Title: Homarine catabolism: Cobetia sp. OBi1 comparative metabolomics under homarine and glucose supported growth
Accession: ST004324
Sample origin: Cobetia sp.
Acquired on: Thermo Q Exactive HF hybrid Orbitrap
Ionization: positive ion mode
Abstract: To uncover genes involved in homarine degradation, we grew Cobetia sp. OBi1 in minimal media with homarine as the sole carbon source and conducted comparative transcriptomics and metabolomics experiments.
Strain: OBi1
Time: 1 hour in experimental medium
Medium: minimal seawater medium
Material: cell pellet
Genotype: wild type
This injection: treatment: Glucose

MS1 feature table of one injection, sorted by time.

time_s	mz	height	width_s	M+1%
472	202.217	1.0e4	51	-
472	126.092	1.0e4	42	-
473	147.081	9.0e3	42	-
474	126.053	1.4e4	47	-
474	130.967	1.2e4	29	-
474	128.144	9.4e3	44	-
474	68.050	8.6e3	9	-
474	139.095	8.4e3	17	-
475	97.051	1.2e4	19	-
475	145.979	1.1e4	34	-
475	156.139	1.0e4	52	-
475	188.128	9.5e3	9	-
476	124.087	5.9e4	94	-
476	244.118	1.4e4	31	-
476	82.049	1.3e4	45	-
476	400.993	1.2e4	37	-
476	384.979	8.9e3	11	-
476	234.145	8.7e3	13	-
477	123.041	2.8e4	45	-
477	399.110	2.4e4	30	-
477	134.081	2.0e4	28	-
477	164.007	1.4e4	34	-
477	145.097	1.2e4	51	-
477	151.012	1.1e4	31	-
477	312.230	8.4e3	22	-
478	158.081	1.8e4	62	-
478	128.048	1.6e4	21	-
478	129.055	1.1e4	23	-
478	151.087	1.0e4	39	-
478	136.076	1.0e4	35	-
478	186.186	8.7e3	24	-
478	182.048	7.9e3	16	-
479	423.183	8.2e3	23	-
479	211.069	8.2e3	12	-
480	106.053	4.0e4	104	-
480	166.059	9.1e3	35	-
480	144.102	8.6e3	26	-
480	113.060	8.0e3	26	-
481	175.108	7.1e4	39	-
481	126.896	5.2e4	46	-
481	139.018	3.1e4	49	-
481	167.922	1.9e4	33	-
481	142.869	1.6e4	42	-
481	149.971	1.5e4	46	-
481	186.953	1.3e4	50	-
481	337.984	1.3e4	40	-
481	130.123	1.0e4	43	-
481	203.053	9.8e3	45	-
481	456.884	9.1e3	6	-
481	208.170	9.1e3	47	-
481	226.054	9.0e3	29	-
482	140.871	1.5e4	23	-
482	106.075	9.5e3	26	-
482	140.068	9.4e3	12	-
482	335.986	9.3e3	14	-
482	436.343	9.1e3	15	-
482	193.095	8.8e3	33	-
483	165.924	1.8e4	35	-
484	124.898	5.7e4	42	-
486	211.108	1.5e4	61	-
486	164.092	1.3e4	63	-
487	105.074	7.0e4	163	-
487	172.110	9.0e3	17	-
488	142.086	1.1e4	17	-
488	148.039	7.9e3	14	-
489	123.056	7.3e4	16	-
489	132.077	1.2e4	84	-
489	114.105	1.2e4	80	-
489	136.051	9.9e3	13	-
489	136.022	8.6e3	12	-
489	175.054	8.1e3	5	-
490	243.207	7.9e3	7	-
492	120.091	2.7e4	49	-
492	367.983	2.4e4	18	-
492	369.981	2.4e4	18	-
492	140.082	1.1e4	52	-
492	68.050	9.9e3	27	-
492	120.066	9.0e3	17	-
492	63.064	8.8e3	20	-
493	113.048	7.3e4	18	-
493	73.085	4.0e4	37	-
493	114.055	2.1e4	25	-
493	99.100	8.3e3	10	-
494	455.181	6.1e4	16	18
494	282.049	5.6e4	17	-
494	509.162	3.7e4	12	31
494	494.074	2.4e4	18	-
494	196.064	2.0e4	28	-
494	133.064	1.7e4	24	-
494	150.027	1.5e4	76	-
494	228.233	1.0e4	18	-
494	310.045	1.0e4	41	-
494	168.066	9.9e3	18	-
495	245.090	3.5e4	17	-
495	267.155	3.5e4	22	-
495	89.035	2.0e4	120	-
495	413.125	1.5e4	26	-
495	189.135	1.1e4	24	-
495	251.223	1.1e4	40	-
496	94.041	4.5e4	16	-
